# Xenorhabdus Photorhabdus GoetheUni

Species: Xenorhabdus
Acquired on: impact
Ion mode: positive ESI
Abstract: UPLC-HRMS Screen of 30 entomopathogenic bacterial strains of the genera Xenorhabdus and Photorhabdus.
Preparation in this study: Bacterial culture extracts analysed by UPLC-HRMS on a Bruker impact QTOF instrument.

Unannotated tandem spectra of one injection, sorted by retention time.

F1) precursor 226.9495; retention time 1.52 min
158.964 = 100;
132.980 = 10;
111.087 = 9;
108.984 = 7;
181.096 = 7;
99.860 = 7;
178.966 = 6;
96.917 = 5;
157.830 = 5;
203.107 = 5;
188.068 = 5;
169.123 = 5;
224.239 = 4;
98.088 = 4

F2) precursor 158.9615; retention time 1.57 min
130.064 = 100;
144.079 = 39;
103.054 = 27;
105.043 = 25;
97.967 = 25;
131.063 = 24;
102.044 = 21;
118.062 = 21;
129.065 = 21;
121.972 = 15;
157.084 = 15;
112.964 = 14;
128.062 = 14;
97.062 = 13;
100.076 = 13;
155.060 = 12;
96.042 = 12;
125.888 = 12;
155.082 = 11;
111.086 = 10;
117.067 = 10;
126.977 = 10;
126.965 = 10;
128.046 = 10;
133.064 = 10;
128.950 = 9;
143.069 = 9;
127.069 = 8;
126.022 = 7;
116.047 = 7;
144.017 = 5;
144.056 = 4;
102.030 = 4;
114.020 = 4;
130.152 = 3

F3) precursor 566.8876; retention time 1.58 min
283.106 = 100;
185.078 = 35;
303.100 = 27;
335.993 = 24;
432.017 = 23;
279.028 = 22;
299.080 = 22;
525.272 = 22;
380.988 = 21;
410.019 = 21;
304.105 = 20;
442.300 = 20;
308.917 = 19;
381.998 = 19;
253.037 = 18;
309.248 = 18;
303.004 = 18;
170.004 = 17;
157.082 = 16;
239.838 = 16;
322.103 = 16;
417.973 = 16;
133.130 = 15;
318.101 = 15;
197.959 = 15;
507.871 = 15;
209.941 = 14;
211.146 = 14;
221.960 = 14;
302.097 = 14;
325.274 = 14;
339.194 = 14;
353.726 = 14;
208.029 = 14;
240.103 = 14;
295.217 = 14

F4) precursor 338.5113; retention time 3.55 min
110.070 = 100;
244.165 = 24;
129.101 = 23;
120.079 = 19;
147.113 = 17;
130.085 = 13;
266.160 = 10;
203.115 = 9;
115.084 = 9;
226.156 = 8;
240.127 = 7;
136.074 = 6;
313.189 = 5;
129.065 = 5;
226.129 = 5;
231.120 = 5;
235.121 = 5;
185.163 = 4;
99.090 = 4;
209.128 = 4;
249.155 = 4;
182.110 = 4;
181.133 = 4;
102.054 = 4;
130.051 = 4;
167.117 = 4;
184.109 = 4;
162.106 = 4;
279.112 = 4;
155.093 = 4;
167.083 = 4;
227.137 = 4;
250.142 = 4;
248.149 = 4;
147.074 = 4;
274.153 = 4

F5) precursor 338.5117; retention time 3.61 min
244.165 = 100;
110.070 = 55;
147.112 = 32;
226.128 = 30;
240.126 = 28;
129.101 = 28;
217.133 = 17;
226.155 = 16;
312.152 = 15;
274.154 = 15;
245.168 = 13;
298.155 = 12;
130.085 = 12;
245.129 = 10;
245.150 = 9;
184.108 = 8;
104.051 = 8;
250.130 = 8;
116.070 = 8;
266.161 = 8;
120.080 = 6;
247.136 = 5;
227.136 = 5;
320.166 = 5;
198.105 = 5;
313.187 = 5;
111.072 = 5;
288.150 = 5;
115.086 = 5;
175.103 = 4;
248.152 = 4;
218.137 = 4

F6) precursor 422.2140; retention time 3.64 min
149.022 = 100;
213.124 = 25;
110.069 = 17;
150.027 = 15;
136.073 = 8;
104.053 = 7;
159.093 = 6;
147.111 = 5;
398.337 = 5;
112.088 = 5;
201.126 = 5;
262.117 = 5;
292.167 = 5;
318.153 = 5;
233.924 = 5;
120.080 = 5;
212.149 = 5;
127.146 = 5;
169.135 = 5;
235.117 = 5;
338.850 = 5;
354.166 = 5;
101.069 = 4;
183.151 = 4;
359.175 = 4;
392.199 = 4;
333.207 = 4;
116.068 = 4;
188.038 = 4;
218.151 = 4;
181.100 = 4;
245.148 = 4;
181.137 = 4;
189.056 = 4;
347.170 = 4;
293.164 = 4

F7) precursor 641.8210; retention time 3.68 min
314.172 = 100;
217.117 = 34;
641.824 = 26;
269.106 = 26;
235.119 = 17;
397.162 = 17;
485.242 = 13;
315.176 = 12;
380.174 = 11;
631.275 = 10;
380.674 = 9;
363.177 = 9;
573.307 = 8;
366.176 = 8;
324.656 = 7;
110.070 = 7;
266.123 = 7;
286.136 = 6;
270.107 = 6;
533.775 = 6;
302.145 = 5;
241.111 = 5;
267.134 = 5;
325.152 = 5;
603.287 = 5;
366.676 = 5;
449.198 = 5;
429.203 = 5;
199.109 = 5;
428.692 = 5;
471.252 = 4;
174.092 = 4;
218.123 = 4;
474.216 = 4;
632.275 = 4;
276.113 = 4

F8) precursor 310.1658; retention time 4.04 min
181.076 = 100;
244.165 = 90;
104.051 = 86;
120.080 = 80;
129.102 = 61;
116.069 = 58;
308.103 = 50;
147.111 = 44;
217.132 = 41;
262.096 = 29;
130.085 = 28;
247.086 = 21;
219.091 = 20;
182.079 = 19;
110.070 = 17;
136.074 = 17;
169.096 = 16;
251.121 = 16;
245.168 = 15;
98.021 = 14;
146.059 = 14;
130.049 = 14;
206.097 = 13;
226.155 = 12;
245.129 = 12;
167.080 = 11;
130.064 = 11;
183.145 = 10;
280.110 = 10;
154.065 = 10;
144.081 = 10;
103.052 = 10;
112.085 = 9;
263.099 = 9;
217.076 = 8;
153.099 = 8

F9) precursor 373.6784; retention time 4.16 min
211.144 = 100;
129.102 = 73;
244.164 = 52;
216.088 = 51;
120.079 = 51;
116.070 = 40;
167.082 = 40;
136.073 = 36;
98.059 = 30;
147.112 = 26;
156.077 = 24;
178.050 = 24;
195.079 = 21;
110.070 = 20;
183.148 = 20;
346.134 = 18;
217.132 = 17;
126.053 = 15;
194.126 = 15;
130.063 = 14;
139.084 = 14;
185.078 = 14;
345.131 = 14;
111.089 = 14;
127.087 = 13;
104.052 = 13;
154.066 = 12;
173.055 = 12;
176.036 = 12;
266.183 = 12;
147.043 = 12;
95.057 = 11;
169.095 = 11;
371.117 = 11;
352.207 = 11;
130.085 = 11

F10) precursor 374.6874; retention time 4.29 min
244.165 = 100;
167.081 = 78;
233.095 = 39;
185.091 = 39;
217.134 = 24;
147.112 = 21;
129.101 = 16;
215.084 = 15;
245.147 = 14;
104.051 = 14;
226.154 = 12;
102.053 = 11;
245.131 = 11;
245.167 = 10;
168.084 = 7;
340.133 = 7;
120.079 = 6;
261.090 = 6;
243.079 = 6;
116.068 = 4;
130.086 = 4;
110.069 = 4;
234.098 = 4;
101.105 = 4;
122.058 = 3;
186.095 = 3;
139.085 = 2;
188.073 = 2;
218.134 = 2

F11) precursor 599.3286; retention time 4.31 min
599.329 = 100;
217.119 = 11;
439.242 = 9;
312.191 = 8;
141.101 = 6;
211.143 = 5;
427.252 = 5;
320.171 = 5;
502.278 = 5;
314.169 = 4;
153.101 = 4;
152.080 = 4;
171.112 = 4;
181.097 = 4;
116.069 = 4;
183.123 = 4;
223.116 = 4;
183.148 = 3;
268.165 = 3;
213.124 = 3;
180.075 = 3;
155.082 = 3;
96.078 = 3;
129.100 = 3;
197.130 = 2;
185.166 = 2;
482.302 = 2;
166.098 = 2;
112.085 = 2;
110.069 = 2;
341.184 = 2;
363.179 = 2;
381.250 = 2;
582.308 = 2;
250.122 = 2;
263.136 = 2

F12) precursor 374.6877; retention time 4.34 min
244.165 = 100;
167.081 = 71;
233.095 = 37;
185.092 = 34;
217.133 = 20;
147.112 = 16;
245.149 = 13;
245.168 = 13;
245.129 = 12;
129.101 = 11;
215.085 = 11;
104.051 = 11;
102.053 = 10;
226.155 = 9;
130.085 = 6;
243.080 = 6;
168.085 = 5;
120.079 = 5;
261.090 = 5;
340.133 = 5;
186.096 = 4;
116.068 = 4;
234.098 = 3;
140.069 = 3;
101.105 = 3;
122.059 = 3;
341.681 = 2;
218.137 = 2

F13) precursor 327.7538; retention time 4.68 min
142.085 = 100;
114.090 = 86;
116.069 = 51;
227.175 = 39;
185.164 = 22;
139.086 = 21;
213.160 = 21;
171.149 = 19;
199.180 = 18;
204.170 = 17;
326.244 = 15;
315.252 = 13;
143.088 = 10;
312.231 = 10;
129.101 = 9;
95.083 = 9;
110.071 = 9;
169.133 = 9;
151.085 = 8;
132.100 = 8;
112.085 = 8;
217.135 = 8;
244.129 = 8;
115.093 = 7;
327.757 = 7;
196.134 = 7;
209.138 = 7;
188.175 = 7;
199.144 = 7;
197.130 = 6;
117.073 = 6;
245.128 = 6;
149.021 = 6;
100.074 = 5;
317.254 = 5;
225.096 = 5

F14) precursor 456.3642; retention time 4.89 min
427.302 = 100;
409.291 = 49;
99.090 = 33;
428.305 = 18;
367.270 = 17;
128.105 = 12;
142.096 = 10;
410.294 = 10;
212.176 = 9;
100.074 = 9;
237.171 = 7;
141.112 = 7;
269.186 = 6;
156.101 = 6;
195.149 = 6;
98.082 = 4;
255.181 = 4;
114.089 = 3;
167.155 = 3;
368.272 = 3;
124.086 = 3

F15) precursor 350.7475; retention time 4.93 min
343.281 = 100;
114.090 = 64;
142.085 = 61;
245.132 = 38;
217.137 = 36;
350.749 = 29;
344.284 = 20;
230.197 = 14;
169.133 = 9;
213.168 = 7;
326.253 = 6;
227.175 = 6;
340.260 = 5;
115.093 = 4;
246.134 = 4;
218.139 = 4;
158.100 = 4;
104.051 = 4;
143.088 = 4;
131.128 = 4;
185.165 = 3;
102.090 = 3;
345.287 = 3;
199.180 = 3;
100.110 = 2;
201.159 = 2

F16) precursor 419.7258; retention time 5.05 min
230.112 = 100;
365.219 = 28;
337.223 = 23;
341.770 = 20;
217.134 = 19;
149.023 = 19;
399.203 = 13;
245.127 = 12;
252.134 = 12;
155.081 = 11;
116.069 = 11;
213.087 = 11;
231.117 = 9;
183.148 = 9;
240.173 = 9;
342.271 = 8;
231.101 = 7;
343.279 = 7;
338.227 = 7;
227.175 = 7;
133.059 = 7;
120.079 = 6;
127.146 = 5;
244.127 = 4;
253.133 = 4;
302.148 = 4;
185.092 = 4;
150.025 = 3;
246.134 = 3;
214.090 = 3;
291.175 = 3;
366.226 = 3;
340.256 = 3;
167.036 = 3;
376.200 = 3;
205.096 = 3

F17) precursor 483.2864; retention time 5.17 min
215.139 = 100;
341.770 = 13;
211.145 = 10;
216.141 = 10;
316.187 = 9;
474.282 = 8;
183.149 = 8;
308.196 = 6;
342.272 = 5;
474.780 = 5;
483.289 = 5;
417.740 = 5;
343.281 = 4;
376.224 = 3;
409.240 = 3;
367.216 = 3;
126.053 = 3;
421.279 = 3;
415.743 = 3;
418.243 = 3;
316.693 = 3;
317.193 = 3;
340.259 = 3;
391.235 = 2;
376.724 = 2;
479.757 = 2;
212.146 = 2

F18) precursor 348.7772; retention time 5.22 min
100.110 = 100;
343.281 = 70;
114.090 = 38;
142.085 = 33;
128.106 = 22;
199.180 = 16;
227.175 = 15;
156.101 = 15;
348.778 = 14;
344.284 = 14;
241.191 = 10;
230.197 = 9;
213.169 = 9;
101.113 = 7;
326.255 = 6;
213.196 = 5;
340.260 = 5;
131.128 = 3;
185.165 = 2;
116.069 = 2;
143.088 = 2;
200.183 = 2

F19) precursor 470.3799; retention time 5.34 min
229.154 = 100;
470.381 = 20;
217.133 = 17;
342.201 = 11;
155.079 = 10;
230.158 = 9;
114.090 = 9;
120.079 = 8;
245.128 = 8;
127.086 = 7;
410.252 = 6;
313.693 = 5;
356.199 = 5;
116.068 = 5;
183.149 = 5;
404.727 = 5;
239.176 = 5;
156.101 = 5;
212.116 = 4;
376.224 = 4;
390.731 = 4;
142.086 = 4;
357.297 = 4;
348.781 = 4;
342.704 = 4;
175.119 = 4;
129.101 = 4;
213.122 = 3;
218.136 = 3;
377.279 = 3;
128.105 = 3;
340.263 = 3;
353.196 = 3;
382.255 = 3;
223.087 = 3;
467.270 = 3

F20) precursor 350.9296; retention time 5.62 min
100.110 = 100;
340.259 = 37;
227.176 = 36;
199.180 = 31;
142.085 = 25;
114.090 = 19;
156.101 = 16;
128.106 = 15;
241.190 = 15;
244.213 = 14;
343.282 = 11;
348.779 = 6;
213.196 = 6;
131.128 = 3;
341.263 = 3;
116.069 = 3;
350.932 = 2;
349.281 = 2;
230.198 = 2

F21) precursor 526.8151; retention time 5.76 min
526.816 = 100;
229.154 = 76;
116.069 = 35;
197.128 = 26;
441.761 = 24;
312.191 = 23;
213.124 = 20;
425.210 = 20;
524.279 = 20;
474.743 = 19;
524.780 = 16;
215.137 = 16;
244.130 = 15;
230.157 = 13;
310.210 = 12;
120.079 = 12;
230.113 = 10;
376.218 = 9;
185.165 = 9;
525.260 = 9;
442.266 = 9;
213.160 = 9;
183.147 = 8;
365.219 = 8;
200.139 = 8;
302.150 = 8;
412.740 = 8;
426.223 = 7;
169.132 = 7;
461.268 = 7;
525.301 = 7;
217.120 = 6;
442.763 = 6;
413.244 = 6;
171.150 = 6;
268.171 = 6

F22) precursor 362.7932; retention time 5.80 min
100.110 = 100;
128.105 = 27;
156.101 = 23;
362.793 = 22;
354.275 = 16;
227.176 = 10;
241.191 = 9;
199.180 = 9;
357.297 = 9;
101.113 = 6;
244.214 = 6;
142.085 = 6;
213.196 = 6;
114.090 = 5;
110.069 = 4;
251.150 = 4;
116.069 = 4;
223.154 = 3;
355.279 = 3;
242.193 = 2

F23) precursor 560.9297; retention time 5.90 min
560.931 = 100;
230.114 = 46;
555.433 = 18;
554.932 = 15;
370.291 = 14;
365.218 = 10;
229.154 = 9;
244.130 = 9;
129.101 = 9;
116.069 = 9;
261.160 = 8;
385.292 = 7;
263.138 = 6;
556.437 = 6;
337.224 = 6;
555.937 = 6;
289.154 = 5;
213.123 = 5;
245.124 = 5;
360.192 = 4;
553.924 = 4;
231.115 = 4;
183.148 = 4;
257.197 = 3;
155.081 = 3;
556.938 = 3;
385.794 = 3;
399.205 = 3;
136.075 = 3;
558.335 = 3;
235.146 = 3;
211.143 = 3;
215.142 = 3;
374.289 = 3;
386.208 = 3;
213.087 = 3

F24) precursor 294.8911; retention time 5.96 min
129.101 = 100;
294.892 = 66;
257.198 = 47;
201.123 = 25;
95.084 = 24;
289.216 = 14;
109.100 = 13;
101.106 = 10;
240.170 = 10;
222.161 = 8;
130.104 = 8;
212.177 = 8;
123.116 = 7;
195.149 = 6;
258.199 = 6;
119.084 = 6;
289.886 = 6;
291.883 = 6

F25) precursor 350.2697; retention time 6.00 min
129.101 = 100;
171.149 = 98;
344.926 = 92;
346.260 = 68;
345.260 = 65;
257.197 = 49;
294.891 = 47;
253.191 = 43;
340.256 = 40;
346.926 = 39;
254.210 = 29;
116.069 = 27;
339.255 = 27;
199.143 = 24;
225.196 = 23;
244.128 = 21;
109.099 = 20;
169.133 = 17;
244.205 = 15;
289.218 = 15;
343.277 = 14;
150.051 = 13;
295.224 = 13;
132.100 = 13;
341.923 = 13

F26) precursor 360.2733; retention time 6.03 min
233.132 = 100;
345.184 = 42;
156.101 = 34;
149.073 = 24;
360.274 = 12;
234.134 = 11;
346.187 = 7;
355.935 = 5;
129.101 = 4;
261.128 = 4;
356.271 = 4;
132.046 = 4;
354.269 = 3;
114.089 = 3;
294.892 = 2;
351.265 = 2;
350.932 = 2

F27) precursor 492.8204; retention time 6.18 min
116.069 = 100;
492.820 = 53;
330.222 = 20;
316.224 = 19;
435.288 = 17;
260.183 = 13;
435.792 = 11;
316.725 = 10;
378.748 = 9;
378.962 = 9;
379.296 = 9;
330.721 = 8;
421.295 = 8;
239.139 = 7;
183.149 = 7;
235.145 = 7;
211.144 = 6;
229.155 = 6;
128.106 = 6;
337.222 = 5;
365.221 = 5;
117.073 = 5;
326.207 = 5;
266.151 = 5;
129.101 = 4;
331.225 = 4;
379.253 = 4;
421.794 = 4;
399.205 = 4;
136.074 = 4;
351.146 = 4;
490.231 = 4;
213.121 = 3;
263.139 = 3;
385.293 = 3;
215.138 = 3

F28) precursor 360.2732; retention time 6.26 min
360.275 = 100;
116.069 = 49;
129.101 = 33;
294.892 = 21;
350.272 = 16;
354.272 = 13;
354.940 = 12;
257.198 = 11;
356.271 = 10;
130.049 = 8;
295.230 = 8;
135.115 = 8;
180.977 = 8;
282.245 = 7;
95.082 = 7;
154.082 = 6;
355.272 = 6;
268.247 = 6;
277.164 = 6;
282.790 = 6;
281.720 = 5;
120.080 = 5;
337.749 = 5

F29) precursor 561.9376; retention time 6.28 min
561.939 = 100;
129.101 = 6;
385.292 = 4;
257.197 = 3;
553.429 = 2;
374.962 = 2;
552.934 = 2;
326.304 = 2;
385.792 = 1;
116.069 = 1;
281.099 = 1;
229.154 = 1;
553.932 = 1;
215.139 = 1;
386.294 = 1;
497.893 = 1;
513.389 = 1;
344.179 = 1;
378.284 = 1;
230.114 = 1;
441.835 = 1;
375.294 = 1;
244.131 = 1;
213.123 = 1;
552.427 = 1;
554.429 = 1;
442.339 = 1;
171.149 = 1;
551.926 = 1;
140.067 = 1;
245.114 = 1;
199.144 = 1;
245.129 = 1

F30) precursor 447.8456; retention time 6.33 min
340.260 = 100;
447.848 = 45;
142.085 = 40;
227.173 = 26;
116.069 = 25;
199.179 = 22;
341.262 = 20;
442.351 = 19;
129.102 = 18;
114.090 = 18;
148.075 = 11;
326.243 = 10;
427.303 = 9;
409.292 = 9;
229.153 = 8;
185.164 = 8;
446.171 = 7;
329.267 = 6;
279.172 = 5;
443.351 = 5;
375.296 = 5;
445.214 = 5;
370.289 = 5;
441.286 = 5;
100.112 = 5;
364.285 = 5;
228.179 = 5;
445.325 = 5;
410.299 = 5;
129.067 = 5;
334.764 = 5;
245.129 = 4;
385.289 = 4;
95.085 = 4;
201.126 = 4;
130.063 = 4

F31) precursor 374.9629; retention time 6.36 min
374.962 = 100;
129.101 = 33;
372.958 = 16;
368.958 = 16;
373.289 = 15;
294.893 = 14;
116.069 = 14;
369.291 = 12;
257.198 = 11;
370.958 = 10;
371.291 = 6;
368.282 = 6;
95.084 = 6;
365.282 = 5;
360.274 = 4;
363.283 = 4;
372.283 = 4;
154.084 = 3;
142.084 = 3;
295.227 = 3;
289.217 = 3;
340.263 = 3;
326.307 = 3

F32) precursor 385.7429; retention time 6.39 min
120.079 = 100;
199.144 = 51;
171.149 = 46;
188.143 = 24;
277.155 = 22;
129.101 = 20;
184.139 = 19;
132.100 = 16;
132.079 = 14;
98.058 = 14;
197.129 = 14;
217.134 = 12;
298.214 = 12;
126.054 = 12;
296.197 = 10;
121.082 = 10;
195.112 = 10;
279.170 = 9;
342.180 = 8;
167.118 = 8;
169.133 = 8;
245.128 = 6;
273.160 = 6;
314.187 = 5;
198.134 = 5;
103.053 = 4;
200.146 = 4;
280.202 = 4;
245.165 = 4;
294.181 = 4;
257.200 = 4;
281.204 = 4;
231.146 = 3;
172.150 = 3;
95.084 = 3;
116.068 = 3

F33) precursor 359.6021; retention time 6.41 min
154.085 = 100;
122.058 = 44;
129.101 = 35;
155.087 = 14;
95.083 = 10;
209.092 = 9;
116.070 = 8;
109.099 = 6;
120.081 = 5;
139.087 = 5;
142.085 = 5;
151.085 = 5;
126.089 = 4;
156.100 = 4;
157.065 = 4;
195.152 = 4;
217.098 = 4;
357.161 = 4;
96.079 = 4;
257.197 = 4;
123.061 = 4;
128.109 = 4;
98.094 = 4;
114.091 = 3;
148.075 = 3;
258.201 = 3;
124.085 = 3;
164.081 = 3;
230.197 = 3;
302.192 = 3;
188.122 = 3;
130.063 = 3;
110.068 = 3;
110.095 = 3;
140.068 = 3;
155.115 = 3

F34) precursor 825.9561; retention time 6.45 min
725.418 = 100;
344.180 = 97;
822.421 = 94;
821.422 = 85;
823.424 = 63;
244.128 = 58;
360.193 = 45;
230.114 = 43;
626.352 = 42;
707.401 = 42;
726.418 = 37;
823.650 = 30;
473.273 = 30;
229.154 = 26;
793.423 = 25;
708.392 = 24;
345.184 = 22;
561.428 = 22;
213.124 = 22;
457.206 = 22;
583.321 = 21;
296.196 = 19;
395.267 = 18;
707.886 = 18;
246.133 = 18;
215.137 = 17;
337.227 = 17;
283.107 = 17;
227.101 = 17;
727.423 = 16;
365.220 = 15;
217.133 = 15;
551.247 = 15;
496.315 = 14;
566.926 = 13;
527.278 = 13

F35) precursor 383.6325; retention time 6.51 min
129.101 = 100;
377.962 = 83;
378.295 = 38;
294.892 = 35;
376.779 = 33;
257.196 = 32;
364.945 = 22;
295.226 = 19;
369.952 = 19;
374.283 = 16;
352.320 = 15;
377.278 = 15;
95.084 = 14;
358.943 = 14;
109.100 = 12;
371.954 = 11;
359.275 = 11;
365.281 = 10;
368.268 = 10;
373.949 = 10;
340.259 = 10;
372.287 = 9;
370.287 = 9;
289.218 = 8

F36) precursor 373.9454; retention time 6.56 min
373.947 = 100;
199.180 = 82;
129.101 = 78;
227.175 = 71;
370.287 = 53;
146.116 = 42;
259.200 = 37;
372.283 = 26;
368.277 = 23;
95.083 = 23;
369.948 = 23;
257.197 = 23;
367.945 = 18;
154.086 = 17;
364.282 = 16;
369.770 = 15;
116.069 = 15;
369.279 = 15;
370.956 = 14;
368.949 = 14;
228.179 = 13;
364.949 = 12;
324.290 = 12;
294.893 = 9

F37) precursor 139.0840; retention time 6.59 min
110.058 = 100;
139.086 = 59;
96.042 = 33;
111.062 = 26;
122.058 = 23;
112.074 = 19;
97.044 = 17;
98.956 = 15;
111.089 = 14;
99.067 = 13;
122.080 = 11;
137.064 = 11;
117.055 = 10;
114.057 = 9;
121.076 = 9;
128.961 = 7;
127.061 = 7;
125.104 = 6;
117.944 = 6;
99.005 = 3;
96.902 = 3

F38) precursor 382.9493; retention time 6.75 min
379.967 = 100;
129.101 = 81;
378.954 = 68;
380.301 = 52;
378.291 = 52;
154.084 = 34;
379.290 = 30;
257.196 = 30;
374.957 = 29;
372.949 = 27;
373.957 = 27;
376.778 = 26;
374.294 = 25;
375.770 = 22;
116.069 = 20;
297.083 = 20;
381.139 = 15;
294.893 = 15;
95.083 = 12;
130.104 = 11;
375.289 = 11;
376.275 = 11;
130.048 = 10;
299.075 = 10;
140.068 = 10;
380.965 = 10;
368.954 = 10;
120.079 = 9

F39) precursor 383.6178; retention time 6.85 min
129.101 = 100;
376.779 = 39;
257.196 = 34;
374.290 = 34;
294.892 = 23;
374.956 = 17;
116.070 = 16;
377.276 = 15;
95.083 = 15;
354.274 = 13;
376.961 = 12;
229.190 = 12;
380.294 = 12;
295.225 = 12;
289.218 = 11;
358.944 = 11;
379.295 = 11;
154.084 = 11;
373.953 = 9;
321.244 = 9;
379.963 = 9

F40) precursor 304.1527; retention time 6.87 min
129.069 = 100;
129.101 = 94;
133.064 = 27;
115.052 = 19;
95.084 = 16;
196.206 = 15;
157.064 = 15;
128.062 = 13;
257.198 = 13;
205.133 = 12;
130.072 = 11;
222.160 = 11;
101.105 = 8;
96.079 = 7;
105.068 = 7;
195.149 = 7;
132.079 = 6;
192.102 = 6;
267.243 = 6;
212.174 = 6;
156.101 = 5;
175.076 = 5;
102.090 = 5;
111.090 = 5;
107.085 = 5;
122.059 = 5;
109.099 = 5;
102.054 = 4;
97.099 = 4;
120.079 = 4;
240.169 = 4;
210.224 = 3;
130.104 = 3;
268.163 = 3;
198.222 = 3;
223.140 = 3
